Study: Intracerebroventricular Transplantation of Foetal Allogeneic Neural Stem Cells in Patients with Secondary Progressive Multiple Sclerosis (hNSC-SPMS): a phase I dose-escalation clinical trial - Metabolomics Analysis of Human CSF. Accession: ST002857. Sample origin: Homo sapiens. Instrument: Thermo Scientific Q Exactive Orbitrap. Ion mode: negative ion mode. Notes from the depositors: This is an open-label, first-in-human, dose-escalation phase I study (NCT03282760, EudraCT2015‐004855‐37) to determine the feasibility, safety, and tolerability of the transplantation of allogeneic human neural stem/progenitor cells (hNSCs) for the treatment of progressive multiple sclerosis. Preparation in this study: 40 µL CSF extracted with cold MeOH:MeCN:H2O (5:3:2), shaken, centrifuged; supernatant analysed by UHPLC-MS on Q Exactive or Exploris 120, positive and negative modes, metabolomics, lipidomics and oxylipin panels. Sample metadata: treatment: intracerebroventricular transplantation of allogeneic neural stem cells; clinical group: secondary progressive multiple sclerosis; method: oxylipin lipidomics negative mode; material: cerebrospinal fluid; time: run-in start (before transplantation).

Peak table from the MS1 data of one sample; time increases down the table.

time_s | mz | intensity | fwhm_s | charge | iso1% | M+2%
318 | 192.980 | 1.1e5 | 3 | - | - | -
318 | 165.261 | 3.0e5 | 3 | - | - | -
318 | 297.581 | 1.6e5 | 3 | - | - | -
318 | 509.064 | 3.0e5 | 3 | - | - | -
318 | 321.210 | 2.2e5 | 3 | - | - | -
318 | 150.988 | 1.7e5 | 3 | - | - | -
318 | 164.821 | 1.5e5 | 3 | - | - | -
318 | 582.606 | 1.5e5 | 3 | - | - | -
318 | 284.085 | 1.3e5 | 4 | - | - | -
318 | 475.364 | 1.1e5 | 3 | - | - | -
318 | 507.030 | 1.1e5 | 2 | - | - | -
318 | 553.109 | 2.1e5 | 3 | 1 | 26 | -
318 | 391.019 | 1.8e5 | 3 | - | - | -
318 | 511.062 | 1.0e5 | 2 | - | - | -
318 | 579.692 | 8.2e4 | 3 | - | - | -
319 | 449.312 | 1.9e5 | 2 | - | - | -
319 | 158.978 | 6.7e4 | 2 | - | - | -
319 | 437.025 | 6.0e4 | 3 | - | - | -
319 | 599.114 | 1.5e5 | 2 | - | - | -
319 | 422.190 | 1.3e5 | 19 | - | - | -
319 | 377.003 | 1.3e5 | 2 | - | - | -
319 | 510.065 | 1.2e5 | 2 | - | - | -
319 | 312.172 | 6.2e4 | 18 | - | - | -
319 | 483.300 | 6.1e4 | 2 | - | - | -
319 | 495.048 | 1.0e5 | 2 | - | - | -
319 | 248.960 | 6.1e4 | 14 | - | - | -
320 | 567.088 | 2.8e5 | 4 | 1 | 45 | 28
320 | 239.441 | 2.2e5 | 3 | - | - | -
320 | 433.011 | 1.5e5 | 3 | 1 | 22 | -
320 | 531.046 | 8.1e4 | 2 | - | - | -
320 | 577.068 | 6.7e4 | 2 | - | - | -
320 | 171.102 | 6.4e4 | 18 | - | - | -
320 | 143.070 | 5.3e4 | 7 | - | - | -
320 | 419.051 | 4.6e4 | 6 | - | - | -
320 | 597.100 | 4.6e4 | 2 | - | - | -
320 | 180.972 | 4.2e4 | 17 | - | - | -
320 | 539.094 | 3.4e4 | 2 | - | - | -
320 | 125.071 | 3.3e4 | 5 | - | - | -
320 | 173.117 | 3.1e4 | 4 | - | - | -
320 | 595.101 | 1.0e5 | 3 | - | - | -
320 | 593.122 | 9.8e4 | 5 | - | - | -
320 | 575.070 | 8.8e4 | 2 | - | - | -
320 | 451.023 | 8.2e4 | 2 | - | - | -
320 | 317.106 | 8.0e4 | 5 | - | - | -
320 | 191.019 | 7.4e4 | 18 | - | - | -
320 | 649.088 | 7.4e4 | 1 | 1 | 49 | 80
320 | 517.031 | 7.0e4 | 1 | - | - | -
320 | 732.067 | 6.7e4 | 3 | - | - | -
320 | 731.068 | 5.3e4 | 5 | - | - | -
320 | 121.028 | 4.6e4 | 18 | - | - | -
320 | 127.036 | 4.0e4 | 3 | - | - | -
320 | 146.922 | 4.0e4 | 1 | - | - | -
320 | 141.066 | 3.3e4 | 17 | - | - | -
320 | 495.066 | 3.2e4 | 2 | - | - | -
320 | 169.097 | 2.9e4 | 5 | - | - | -
320 | 143.045 | 4.8e4 | 18 | - | - | -
320 | 138.055 | 2.6e4 | 17 | - | - | -
321 | 137.071 | 4.1e4 | 18 | - | - | -
321 | 201.038 | 3.6e4 | 3 | - | - | -
321 | 640.183 | 2.9e4 | 2 | - | - | -
321 | 161.893 | 2.7e4 | 5 | - | - | -
321 | 635.060 | 2.7e4 | 2 | - | - | -
321 | 148.051 | 2.5e4 | 3 | - | - | -
321 | 114.933 | 2.2e4 | 1 | - | - | -
321 | 157.061 | 1.9e4 | 2 | - | - | -
321 | 164.895 | 1.9e4 | 16 | - | - | -
321 | 301.023 | 2.5e5 | 3 | - | - | -
321 | 437.079 | 4.5e4 | 6 | - | - | -
321 | 557.059 | 4.1e4 | 2 | - | - | -
321 | 302.022 | 3.3e4 | 3 | - | - | -
321 | 393.172 | 2.9e4 | 4 | - | - | -
321 | 298.156 | 2.9e4 | 3 | - | - | -
321 | 218.982 | 2.8e4 | 3 | - | - | -
321 | 559.057 | 2.7e4 | 2 | - | - | -
321 | 162.019 | 2.3e4 | 13 | - | - | -
321 | 167.082 | 2.2e4 | 16 | - | - | -
322 | 431.032 | 1.9e5 | 3 | 1 | 34 | 24
322 | 601.112 | 3.3e4 | 3 | - | - | -
322 | 425.053 | 2.2e4 | 3 | - | - | -
322 | 151.087 | 1.9e4 | 2 | - | - | -
322 | 156.894 | 2.9e4 | 16 | - | - | -
322 | 102.955 | 2.6e4 | 16 | - | - | -
322 | 293.179 | 1.9e4 | 5 | - | - | -
323 | 437.025 | 4.8e4 | 3 | - | - | -
323 | 318.980 | 4.5e4 | 2 | - | - | -
323 | 643.141 | 3.8e4 | 3 | 1 | 63 | -
323 | 593.082 | 2.2e4 | 3 | - | - | -
323 | 509.064 | 2.5e5 | 3 | 1 | 43 | 23
323 | 391.019 | 1.4e5 | 3 | 1 | 31 | 19
323 | 589.087 | 1.3e5 | 3 | 1 | 48 | 68
323 | 531.046 | 1.3e5 | 3 | 1 | 36 | 28
323 | 524.081 | 8.0e4 | 4 | 1 | 40 | -
323 | 659.027 | 7.0e4 | 4 | 1 | 58 | 45
323 | 535.098 | 4.6e4 | 3 | 1 | 46 | 42
323 | 689.030 | 3.2e4 | 3 | 1 | 51 | -
323 | 492.091 | 2.0e4 | 2 | - | - | -
323 | 259.119 | 1.9e4 | 2 | - | - | -
323 | 637.142 | 1.9e4 | 3 | - | - | -
324 | 667.048 | 2.9e5 | 3 | 1 | 60 | 36
324 | 553.109 | 9.0e4 | 3 | 1 | 46 | 30
324 | 689.093 | 8.8e4 | 3 | 1 | 58 | 44
324 | 759.043 | 8.1e4 | 3 | 1 | 75 | 47
324 | 433.066 | 7.4e4 | 3 | 1 | 36 | -
324 | 222.683 | 6.9e4 | 2 | - | - | -
324 | 238.677 | 5.9e4 | 2 | - | - | -
324 | 467.052 | 5.6e4 | 3 | - | - | -
324 | 453.162 | 5.0e4 | 3 | - | - | -
324 | 662.056 | 4.8e4 | 3 | 1 | 48 | 47
324 | 527.020 | 4.7e4 | 3 | 1 | 34 | 38
324 | 735.035 | 4.7e4 | 3 | 1 | 66 | 35
324 | 576.997 | 3.6e4 | 2 | 1 | 49 | -
324 | 703.024 | 2.6e4 | 3 | - | - | -
324 | 657.020 | 2.4e4 | 2 | - | - | -
324 | 105.044 | 2.0e4 | 16 | - | - | -
324 | 361.027 | 2.0e4 | 3 | - | - | -
324 | 418.958 | 2.0e5 | 3 | 1 | 31 | 24
324 | 713.053 | 1.3e5 | 3 | 1 | 46 | 34
324 | 239.447 | 6.9e4 | 1 | - | - | -
324 | 703.108 | 2.3e4 | 3 | - | - | -
324 | 683.092 | 2.3e4 | 2 | - | - | -
324 | 643.086 | 2.0e4 | 4 | 1 | 60 | -
325 | 223.378 | 6.3e4 | 2 | - | - | -
325 | 149.071 | 3.0e4 | 16 | - | - | -
325 | 659.082 | 2.9e4 | 6 | 1 | 54 | -
325 | 112.039 | 2.0e4 | 16 | - | - | -
325 | 498.093 | 5.2e4 | 13 | - | - | -
325 | 204.940 | 1.9e4 | 12 | - | - | -
325 | 439.283 | 4.4e4 | 3 | - | - | -
325 | 127.086 | 2.0e4 | 14 | - | - | -
326 | 471.380 | 2.5e4 | 2 | - | - | -
326 | 433.011 | 1.8e5 | 4 | 1 | 33 | 24
326 | 649.089 | 1.3e5 | 3 | 1 | 60 | 67
326 | 451.023 | 1.2e5 | 3 | 1 | 32 | 20
326 | 271.228 | 1.2e5 | 3 | 1 | 17 | -
326 | 591.050 | 4.5e4 | 3 | 1 | 54 | 32
326 | 773.095 | 3.4e4 | 3 | 1 | 50 | 49
326 | 569.067 | 2.8e4 | 4 | - | - | -
326 | 441.280 | 1.9e4 | 2 | - | - | -
327 | 595.102 | 2.2e5 | 3 | 1 | 48 | 39
327 | 493.070 | 1.1e5 | 5 | 1 | 37 | -
327 | 505.051 | 5.2e4 | 3 | - | - | -
327 | 457.317 | 4.0e4 | 2 | - | - | -
327 | 659.402 | 3.7e4 | 3 | 1 | 37 | -
327 | 537.114 | 2.9e4 | 5 | 1 | 53 | -
327 | 573.090 | 2.8e4 | 5 | 1 | 45 | 77
327 | 369.301 | 2.4e4 | 2 | - | - | -
328 | 227.201 | 1.2e5 | 2 | 1 | 11 | -
328 | 295.189 | 5.3e4 | 2 | - | - | -
328 | 239.443 | 4.5e4 | 3 | - | - | -
329 | 490.996 | 2.0e5 | 3 | 1 | 45 | 27
329 | 739.088 | 1.5e5 | 2 | 1 | 62 | 48
329 | 717.105 | 1.3e5 | 2 | 1 | 58 | 46
329 | 649.036 | 1.0e5 | 2 | 1 | 50 | 37
329 | 734.096 | 8.4e4 | 3 | 1 | 59 | 42
329 | 223.375 | 7.5e4 | 3 | - | - | -
329 | 239.446 | 6.1e4 | 3 | - | - | -
329 | 489.278 | 5.7e4 | 5 | 1 | 30 | -
329 | 641.107 | 4.8e4 | 3 | 1 | 54 | 37
329 | 233.028 | 4.6e4 | 2 | - | - | -
329 | 761.132 | 4.5e4 | 3 | 1 | 60 | 37
329 | 307.047 | 4.4e4 | 3 | - | - | -
329 | 653.087 | 3.9e4 | 3 | - | - | -
329 | 159.008 | 3.8e4 | 3 | - | - | -
329 | 755.133 | 3.7e4 | 2 | 1 | 51 | 46
329 | 165.261 | 3.4e4 | 3 | - | - | -
329 | 748.148 | 2.4e4 | 3 | 1 | 74 | -
329 | 313.656 | 2.3e4 | 3 | - | - | -
329 | 616.074 | 2.0e4 | 5 | - | - | -
329 | 721.129 | 1.7e5 | 3 | 1 | 60 | 91
329 | 222.679 | 5.4e4 | 3 | - | - | -
329 | 238.672 | 4.4e4 | 4 | - | - | -
329 | 222.684 | 3.3e4 | 4 | - | - | -
329 | 164.818 | 2.6e4 | 3 | - | - | -
330 | 597.080 | 4.7e4 | 3 | 1 | 53 | 22
330 | 433.332 | 4.4e4 | 3 | - | - | -
330 | 123.055 | 3.7e4 | 17 | - | - | -
330 | 146.982 | 3.5e4 | 15 | - | - | -
330 | 685.418 | 2.9e4 | 3 | - | - | -
330 | 216.124 | 2.3e4 | 16 | - | - | -
330 | 224.032 | 1.1e5 | 5 | - | - | -
330 | 499.090 | 7.2e4 | 14 | - | - | -
330 | 374.063 | 5.5e4 | 6 | - | - | -
330 | 568.362 | 3.6e4 | 2 | - | - | -
330 | 579.070 | 2.2e4 | 5 | - | - | -
331 | 731.067 | 8.4e4 | 5 | 1 | 64 | 51
331 | 327.233 | 5.7e4 | 2 | - | - | -
331 | 691.428 | 4.4e4 | 5 | 1 | 44 | -
331 | 226.007 | 1.9e4 | 12 | - | - | -
331 | 659.027 | 1.1e5 | 3 | 1 | 60 | 43
331 | 256.236 | 6.0e4 | 3 | - | - | -
331 | 585.510 | 5.0e4 | 3 | 1 | 35 | -
331 | 299.259 | 3.4e4 | 4 | - | - | -
331 | 643.086 | 3.1e4 | 3 | - | - | -
331 | 644.087 | 2.1e4 | 2 | - | - | -
331 | 557.479 | 2.0e4 | 2 | - | - | -
331 | 127.038 | 2.2e4 | 8 | - | - | -
332 | 103.039 | 7.5e4 | 14 | - | - | -
332 | 116.920 | 3.0e4 | 4 | - | - | -
332 | 585.365 | 1.9e4 | 2 | - | - | -
332 | 497.093 | 1.2e5 | 12 | - | - | -
332 | 297.244 | 8.0e4 | 5 | - | - | -
332 | 655.068 | 5.0e4 | 2 | 1 | 50 | -
332 | 659.082 | 3.1e4 | 2 | - | - | -
332 | 717.444 | 2.9e4 | 5 | 1 | 52 | -
332 | 223.378 | 2.6e4 | 5 | - | - | -
332 | 352.286 | 2.2e4 | 2 | - | - | -
332 | 443.301 | 2.1e4 | 2 | - | - | -
333 | 613.076 | 2.6e5 | 2 | 1 | 47 | 37
333 | 282.995 | 8.6e4 | 5 | - | - | -
333 | 649.055 | 5.1e4 | 2 | - | - | -
333 | 651.051 | 4.1e4 | 2 | 1 | 44 | -
333 | 433.030 | 4.0e4 | 7 | - | - | -
333 | 302.022 | 4.1e4 | 3 | - | - | -
334 | 557.060 | 1.8e5 | 2 | 1 | 41 | 58
334 | 739.088 | 1.7e5 | 2 | 1 | 65 | 49
334 | 649.035 | 8.8e4 | 2 | 1 | 50 | -
334 | 490.997 | 2.8e5 | 2 | 1 | 52 | 30
334 | 761.132 | 2.3e5 | 3 | 1 | 69 | 50
334 | 734.096 | 1.3e5 | 2 | 1 | 60 | 52
334 | 446.085 | 1.1e5 | 2 | - | - | -
334 | 785.093 | 8.9e4 | 2 | 1 | 62 | 55
334 | 387.097 | 8.0e4 | 3 | 1 | 36 | -
334 | 447.082 | 7.2e4 | 1 | - | - | -
334 | 755.133 | 5.3e4 | 2 | 1 | 64 | -
334 | 641.108 | 5.1e4 | 2 | 1 | 56 | -
334 | 759.114 | 4.8e4 | 2 | 1 | 73 | -
334 | 163.060 | 4.4e4 | 2 | - | - | -
334 | 724.127 | 4.4e4 | 3 | - | - | -
334 | 775.147 | 4.4e4 | 3 | 1 | 79 | 57
334 | 525.078 | 3.5e4 | 3 | - | - | -
334 | 740.122 | 3.0e4 | 2 | - | - | -
334 | 748.146 | 3.0e4 | 3 | 1 | 55 | -
334 | 627.056 | 2.8e4 | 3 | 1 | 56 | -
334 | 561.054 | 2.5e4 | 1 | - | - | -
334 | 450.044 | 2.4e4 | 3 | - | - | -
334 | 160.973 | 2.4e4 | 5 | - | - | -
334 | 589.070 | 1.9e4 | 1 | - | - | -
334 | 457.317 | 6.5e4 | 3 | 1 | 28 | -
334 | 611.115 | 5.1e4 | 3 | 1 | 54 | 33
334 | 775.184 | 2.9e4 | 2 | 1 | 62 | 49
334 | 741.121 | 2.8e4 | 2 | 1 | 52 | -
335 | 473.306 | 8.5e4 | 2 | 1 | 36 | -
335 | 657.047 | 7.2e4 | 3 | 1 | 58 | 35
335 | 159.893 | 3.4e4 | 18 | - | - | -
336 | 537.114 | 2.4e5 | 2 | 1 | 47 | 29
336 | 375.024 | 2.2e5 | 4 | - | - | -
336 | 509.010 | 1.1e5 | 3 | 1 | 38 | 27
336 | 573.091 | 7.8e4 | 2 | 1 | 32 | 46
336 | 451.058 | 7.6e4 | 2 | - | - | -
336 | 667.533 | 6.7e4 | 2 | 1 | 42 | -
336 | 323.220 | 6.5e4 | 3 | - | - | -
336 | 463.234 | 6.3e4 | 16 | 1 | 30 | -
336 | 470.198 | 6.3e4 | 3 | - | - | -
336 | 523.061 | 6.3e4 | 2 | - | - | -
336 | 429.195 | 6.1e4 | 2 | - | - | -
336 | 421.029 | 5.5e4 | 3 | 1 | 35 | -
336 | 583.119 | 5.4e4 | 2 | 1 | 37 | -
336 | 627.146 | 4.6e4 | 2 | - | - | -
336 | 377.021 | 4.2e4 | 3 | - | - | -
336 | 585.510 | 3.8e4 | 2 | - | - | -
336 | 504.151 | 3.8e4 | 2 | - | - | -
336 | 474.192 | 3.8e4 | 2 | - | - | -
336 | 227.201 | 3.8e4 | 3 | - | - | -
336 | 199.133 | 3.7e4 | 17 | - | - | -
336 | 515.051 | 3.6e4 | 2 | - | - | -
336 | 242.176 | 3.3e4 | 3 | - | - | -
336 | 729.087 | 3.0e4 | 2 | - | - | -
336 | 472.161 | 2.9e4 | 2 | - | - | -
336 | 645.065 | 2.8e4 | 2 | - | - | -
336 | 241.181 | 2.8e4 | 3 | - | - | -
336 | 469.161 | 2.7e4 | 2 | - | - | -
336 | 257.176 | 2.5e4 | 3 | - | - | -
336 | 227.165 | 2.4e4 | 15 | - | - | -
336 | 491.155 | 2.2e4 | 2 | - | - | -
336 | 187.133 | 2.0e4 | 6 | - | - | -
336 | 165.018 | 2.0e4 | 7 | - | - | -
336 | 407.265 | 9.7e4 | 2 | 1 | 19 | -
336 | 505.150 | 4.4e4 | 2 | - | - | -
336 | 474.161 | 2.2e4 | 2 | - | - | -
336 | 503.149 | 2.2e4 | 2 | - | - | -
336 | 538.185 | 2.0e4 | 2 | - | - | -
337 | 112.984 | 2.7e5 | 7 | - | - | -
337 | 473.282 | 2.4e5 | 3 | - | - | -
337 | 269.212 | 1.0e5 | 9 | - | - | -
337 | 100.932 | 3.0e5 | 6 | - | - | -
337 | 460.845 | 1.3e5 | 3 | - | - | -
337 | 345.032 | 6.8e4 | 3 | - | - | -
337 | 120.960 | 5.9e4 | 3 | - | - | -
338 | 565.164 | 2.7e5 | 4 | - | - | -
338 | 283.264 | 2.5e5 | 4 | - | - | -
338 | 281.016 | 2.5e5 | 2 | - | - | -
338 | 339.002 | 2.2e5 | 2 | - | - | -
338 | 449.044 | 2.1e5 | 3 | - | - | -
338 | 653.089 | 2.1e5 | 2 | - | - | -
338 | 115.405 | 2.0e5 | 2 | - | - | -
338 | 431.123 | 1.8e5 | 3 | - | - | -
338 | 375.059 | 1.3e5 | 2 | - | - | -
338 | 432.123 | 1.1e5 | 2 | - | - | -
338 | 462.396 | 1.1e5 | 2 | - | - | -
338 | 338.989 | 1.0e5 | 3 | - | - | -
338 | 226.986 | 9.2e4 | 2 | - | - | -
338 | 120.942 | 8.7e4 | 3 | - | - | -
338 | 460.830 | 8.7e4 | 2 | - | - | -
338 | 129.054 | 7.5e4 | 3 | - | - | -
338 | 639.128 | 2.1e5 | 2 | - | - | -
338 | 461.392 | 2.0e5 | 3 | - | - | -
338 | 633.057 | 1.9e5 | 2 | - | - | -
338 | 393.070 | 1.8e5 | 2 | - | - | -
338 | 120.825 | 1.7e5 | 3 | - | - | -
338 | 537.133 | 1.7e5 | 3 | 1 | 55 | -
338 | 355.034 | 1.5e5 | 1 | - | - | -
338 | 208.976 | 1.1e5 | 2 | - | - | -
338 | 550.131 | 1.0e5 | 3 | - | - | -
338 | 301.006 | 9.0e4 | 3 | - | - | -
338 | 103.038 | 7.1e4 | 2 | - | - | -
338 | 566.163 | 1.8e5 | 4 | 1 | 52 | -
338 | 529.104 | 1.4e5 | 3 | - | - | -
338 | 643.085 | 1.0e5 | 2 | - | - | -
338 | 579.180 | 6.7e4 | 4 | - | - | -
339 | 549.130 | 1.4e5 | 4 | - | - | -
339 | 513.118 | 1.7e5 | 3 | - | - | -
339 | 134.893 | 8.6e4 | 4 | - | - | -
339 | 583.139 | 1.2e5 | 2 | - | - | -
339 | 546.131 | 4.7e4 | 2 | - | - | -
339 | 491.091 | 1.1e5 | 2 | - | - | -
340 | 367.264 | 7.6e4 | 2 | - | - | -
341 | 725.087 | 2.2e5 | 2 | 1 | 74 | 106
341 | 734.095 | 8.5e4 | 1 | - | - | -
341 | 711.073 | 7.1e4 | 2 | - | - | -
341 | 103.039 | 5.1e4 | 2 | - | - | -
341 | 418.960 | 4.3e4 | 3 | - | - | -
341 | 379.269 | 4.1e4 | 3 | - | - | -
341 | 300.043 | 2.8e5 | 2 | - | - | -
341 | 707.076 | 2.7e5 | 2 | 1 | 60 | 70
341 | 167.019 | 2.5e5 | 2 | - | - | -
341 | 285.065 | 2.3e5 | 2 | - | - | -
341 | 509.010 | 2.2e5 | 2 | 1 | 34 | 21
341 | 136.047 | 1.9e5 | 2 | - | - | -
341 | 211.046 | 1.6e5 | 3 | - | - | -
341 | 490.998 | 1.5e5 | 2 | - | - | -
341 | 210.066 | 1.3e5 | 2 | - | - | -
341 | 582.050 | 1.2e5 | 1 | - | - | -
341 | 301.041 | 1.0e5 | 2 | - | - | -
341 | 222.679 | 1.0e5 | 2 | - | - | -
341 | 169.034 | 1.0e5 | 2 | - | - | -
341 | 422.190 | 1.0e5 | 3 | - | - | -
341 | 283.086 | 7.6e4 | 3 | - | - | -
341 | 326.187 | 7.3e4 | 2 | - | - | -
341 | 312.172 | 6.8e4 | 4 | - | - | -
341 | 117.927 | 5.2e4 | 3 | - | - | -
341 | 264.983 | 4.8e4 | 2 | - | - | -
341 | 432.032 | 3.7e4 | 6 | - | - | -
341 | 699.186 | 2.7e5 | 2 | 1 | 64 | 40
341 | 100.932 | 2.3e5 | 3 | - | - | -
341 | 239.445 | 1.8e5 | 1 | - | - | -
341 | 223.376 | 1.7e5 | 1 | - | - | -
341 | 314.661 | 1.7e5 | 1 | - | - | -
341 | 581.051 | 1.6e5 | 2 | - | - | -
341 | 243.053 | 1.3e5 | 2 | - | - | -
341 | 238.672 | 1.1e5 | 2 | - | - | -
341 | 313.496 | 1.1e5 | 2 | - | - | -
341 | 133.068 | 9.9e4 | 3 | - | - | -
341 | 227.022 | 9.6e4 | 2 | - | - | -
341 | 717.106 | 9.5e4 | 2 | - | - | -
341 | 241.039 | 7.0e4 | 3 | - | - | -
341 | 150.988 | 6.7e4 | 3 | - | - | -
341 | 191.019 | 5.2e4 | 5 | - | - | -
341 | 207.087 | 5.2e4 | 3 | - | - | -
341 | 265.148 | 5.2e4 | 4 | - | - | -
342 | 312.506 | 2.8e5 | 1 | - | - | -
342 | 164.820 | 2.8e5 | 1 | - | - | -
342 | 672.148 | 1.7e5 | 2 | 1 | 61 | 40
342 | 206.996 | 4.4e4 | 1 | - | - | -
342 | 745.117 | 1.0e5 | 3 | - | - | -
342 | 159.893 | 3.8e4 | 2 | - | - | -
342 | 549.131 | 3.0e4 | 2 | - | - | -
342 | 746.119 | 7.8e4 | 3 | - | - | -
342 | 747.117 | 7.0e4 | 2 | - | - | -
343 | 544.153 | 1.9e4 | 3 | - | - | -
344 | 521.137 | 1.5e5 | 2 | 1 | 47 | 28
344 | 433.030 | 2.9e4 | 2 | - | - | -
344 | 530.137 | 2.3e4 | 2 | - | - | -
344 | 613.076 | 1.4e5 | 2 | 1 | 46 | 33
344 | 785.054 | 8.8e4 | 3 | 1 | 59 | 84
344 | 749.077 | 4.5e4 | 4 | - | - | -
344 | 789.051 | 2.5e4 | 3 | - | - | -
344 | 795.148 | 1.5e5 | 2 | 1 | 66 | 87
345 | 127.050 | 2.5e5 | 3 | - | - | -
345 | 659.027 | 2.2e5 | 2 | 1 | 62 | 43
345 | 669.121 | 1.1e5 | 2 | - | - | -
345 | 734.065 | 1.0e5 | 4 | 1 | 56 | -
345 | 443.069 | 1.9e4 | 1 | - | - | -
345 | 597.081 | 1.3e5 | 2 | 1 | 62 | 34
345 | 642.014 | 2.7e4 | 3 | - | - | -
345 | 579.069 | 2.2e4 | 3 | - | - | -
346 | 589.070 | 1.2e5 | 2 | 1 | 41 | 26
346 | 304.964 | 1.2e5 | 2 | - | - | -
346 | 771.116 | 1.0e5 | 2 | 1 | 60 | 50
346 | 715.182 | 3.8e4 | 3 | - | - | -
346 | 539.093 | 1.1e5 | 3 | 1 | 36 | -
